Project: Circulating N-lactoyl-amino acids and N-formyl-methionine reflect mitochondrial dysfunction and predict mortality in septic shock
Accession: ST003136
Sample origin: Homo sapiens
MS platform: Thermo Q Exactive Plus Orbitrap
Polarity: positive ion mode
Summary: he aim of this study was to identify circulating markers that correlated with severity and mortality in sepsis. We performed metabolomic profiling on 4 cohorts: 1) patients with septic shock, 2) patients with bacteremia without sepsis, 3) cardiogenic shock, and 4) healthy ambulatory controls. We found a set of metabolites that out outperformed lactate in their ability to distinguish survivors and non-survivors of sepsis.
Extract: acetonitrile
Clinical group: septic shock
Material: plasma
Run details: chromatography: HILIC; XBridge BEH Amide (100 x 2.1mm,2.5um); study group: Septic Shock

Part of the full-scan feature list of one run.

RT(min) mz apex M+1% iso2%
1.62 430.243 8.0e5 - -
1.62 215.091 7.7e5 - -
1.62 809.649 6.3e5 - -
1.62 140.071 5.7e5 - -
1.62 155.118 5.2e5 - -
1.62 78.285 4.7e5 - -
1.62 295.048 4.7e5 - -
1.62 415.196 4.5e5 - -
1.62 248.059 4.5e5 - -
1.62 904.591 4.1e5 - -
1.62 157.097 3.7e5 - -
1.62 715.574 3.3e5 - -
1.62 84.505 3.2e5 - -
1.62 717.587 3.1e5 - -
1.62 799.668 2.8e5 67 -
1.62 384.310 2.7e5 - -
1.62 75.059 2.6e5 - -
1.62 592.469 2.2e5 - -
1.62 581.239 2.1e5 - -
1.62 687.543 1.6e5 - -
1.62 733.611 1.5e5 - -
1.62 300.134 1.5e5 - -
1.62 341.080 1.4e5 - -
1.64 124.043 1.3e6 - -
1.64 166.053 1.1e6 - -
1.64 80.049 7.9e5 - -
1.64 480.344 7.8e5 - -
1.64 342.085 6.8e5 - -
1.64 100.076 6.5e5 - -
1.64 550.387 4.2e5 - -
1.64 572.370 3.7e5 - -
1.64 816.620 2.8e5 49 -
1.64 127.039 2.0e5 - -
1.64 466.329 1.7e5 - -
1.64 156.065 1.6e5 - -
1.66 365.232 2.2e6 21 -
1.66 358.295 1.3e6 22 -
1.66 570.356 8.1e5 40 -
1.66 299.139 6.8e5 21 -
1.66 583.255 5.4e5 47 -
1.66 392.279 3.9e5 - -
1.66 548.370 2.4e5 - -
1.66 300.217 2.1e5 - -
1.66 361.201 2.1e5 - -
1.66 153.055 1.4e5 - -
1.68 546.356 2.3e6 27 -
1.68 369.350 1.3e5 - -
1.70 510.355 1.8e6 27 -
1.70 366.264 1.4e6 23 -
1.70 508.376 1.2e6 24 -
1.70 542.323 1.1e6 29 -
1.70 356.279 1.1e6 20 -
1.70 528.309 5.1e5 - -
1.70 442.352 4.5e5 - -
1.70 104.107 4.1e5 - -
1.70 302.215 3.3e5 - -
1.70 508.340 3.2e5 - -
1.70 818.637 2.7e5 - -
1.70 534.295 2.3e5 - -
1.70 840.622 1.4e5 - -
1.72 518.323 1.8e6 29 -
1.72 554.393 6.1e5 - -
1.72 124.083 2.1e5 - -
1.72 440.337 2.0e5 - -
1.74 482.360 8.7e5 23 -
1.74 458.326 2.4e5 - -
1.74 416.316 2.4e5 - -
1.76 166.050 7.7e5 10 -
1.76 330.264 4.4e5 - -
1.76 341.252 3.1e5 - -
1.76 242.113 2.5e5 - -
1.76 237.074 2.0e5 - -
1.78 478.293 1.8e6 27 -
1.78 454.293 1.2e6 22 -
1.78 201.044 4.2e5 - -
1.78 305.040 3.5e5 - -
1.78 141.102 2.6e5 - -
1.78 301.096 2.3e5 - -
1.78 156.102 2.2e5 - -
1.78 414.321 2.2e5 - -
1.78 166.032 1.3e5 - -
1.79 153.078 2.1e6 - -
1.79 138.055 1.8e6 8 -
1.79 294.155 7.6e5 14 -
1.79 468.308 6.9e5 30 -
1.79 137.071 3.6e5 - -
1.79 238.051 2.3e5 - -
1.79 132.102 2.0e5 - -
1.79 115.039 1.7e5 - -
1.79 128.107 1.7e5 - -
1.79 122.060 1.6e5 - -
1.79 111.055 1.4e5 - -
1.79 783.636 1.3e5 - -
1.79 582.245 1.3e5 - -
1.81 702.562 2.0e6 - -
1.81 472.218 1.6e6 27 -
1.81 400.342 1.6e6 22 -
1.81 675.543 1.5e6 42 -
1.81 157.050 1.3e6 - -
1.81 266.123 1.3e6 9 -
1.81 185.044 1.3e6 9 -
1.81 424.342 1.2e6 25 -
1.81 203.055 1.1e6 9 -
1.81 203.091 9.5e5 - -
1.81 139.003 9.3e5 - -
1.81 111.008 5.4e5 - -
1.81 174.076 4.5e5 - -
1.81 72.081 3.7e5 - -
1.81 175.060 3.5e5 - -
1.81 144.102 3.4e5 - -
1.81 673.528 3.2e5 - -
1.81 430.243 3.0e5 - -
1.81 904.590 2.0e5 - -
1.81 157.013 1.9e5 - -
1.81 218.092 1.5e5 - -
1.83 181.072 2.0e6 8 -
1.83 398.326 8.2e5 25 -
1.83 268.100 5.0e5 19 -
1.83 225.999 3.0e5 - -
1.83 287.053 2.6e5 - -
1.83 256.075 2.2e5 - -
1.83 245.082 2.0e5 - -
1.83 199.001 1.9e5 - -
1.83 112.051 1.8e5 - -
1.83 415.196 1.4e5 - -
1.83 873.773 1.4e5 - -
1.85 271.079 1.6e6 11 -
1.85 372.311 7.8e5 25 -
1.85 86.060 6.6e5 - -
1.85 214.053 5.4e5 - -
1.85 402.056 5.0e5 - -
1.85 188.092 3.6e5 - -
1.85 396.311 3.1e5 - -
1.85 394.295 2.7e5 - -
1.85 303.124 1.8e5 - -
1.85 434.311 1.7e5 - -
1.85 230.048 1.4e5 - -
1.87 370.295 2.3e6 24 -
1.87 116.071 7.4e5 - -
1.87 288.038 3.7e5 - -
1.87 431.145 3.0e5 - -
1.87 204.069 2.3e5 - -
1.87 115.050 2.0e5 - -
1.87 333.075 1.9e5 - -
1.87 898.785 1.8e5 63 -
1.87 129.139 1.4e5 - -
1.89 213.098 2.1e6 8 4
1.89 190.090 1.7e6 9 6
1.89 126.012 1.4e6 - -
1.89 246.068 6.6e5 - -
1.89 267.052 6.3e5 - -
1.89 320.080 6.0e5 13 -
1.89 185.103 2.9e5 - -
1.89 872.770 2.2e5 - -
1.89 198.033 1.9e5 - -
1.89 900.800 1.6e5 58 -
1.89 271.012 1.3e5 - -
1.91 186.058 1.5e6 9 5
1.91 178.090 3.1e5 - -
1.91 227.060 2.8e5 - -
1.91 223.054 2.7e5 - -
1.91 235.068 1.8e5 - -
1.91 76.022 1.5e5 - -
1.93 118.086 1.9e6 8 -
1.93 123.055 1.5e6 7 -
1.93 194.066 5.9e5 - -
1.93 874.785 4.0e5 59 -
1.93 321.131 2.4e5 - -
1.93 876.800 2.3e5 68 -
1.93 209.138 1.9e5 - -
1.93 199.144 1.9e5 - -
1.93 277.105 1.5e5 - -
1.93 372.259 1.5e5 - -
1.93 141.018 1.4e5 - -
1.95 327.201 1.4e6 - -
1.95 305.157 1.1e6 15 -
1.95 225.069 6.6e5 13 -
1.95 261.131 6.2e5 10 -
1.95 177.039 4.9e5 - -
1.95 328.233 3.1e5 - -
1.95 212.149 3.0e5 - -
1.95 170.118 2.7e5 - -
1.95 284.207 2.2e5 - -
1.95 158.060 2.1e5 - -
1.95 132.044 2.1e5 - -
1.95 434.286 1.7e5 - -
1.95 95.013 1.6e5 - -
1.95 322.072 1.6e5 - -
1.95 477.173 1.4e5 - -
1.97 133.086 3.1e5 - -
1.97 252.035 2.7e5 - -
1.99 365.157 3.0e5 - -
1.99 89.060 2.4e5 - -
1.99 171.113 1.6e5 - -
2.01 349.183 8.3e5 17 -
2.01 393.209 4.5e5 - -
2.01 371.227 3.7e5 - -
2.01 185.119 2.8e5 - -
2.01 564.359 2.5e5 32 -
2.01 409.183 2.2e5 - -
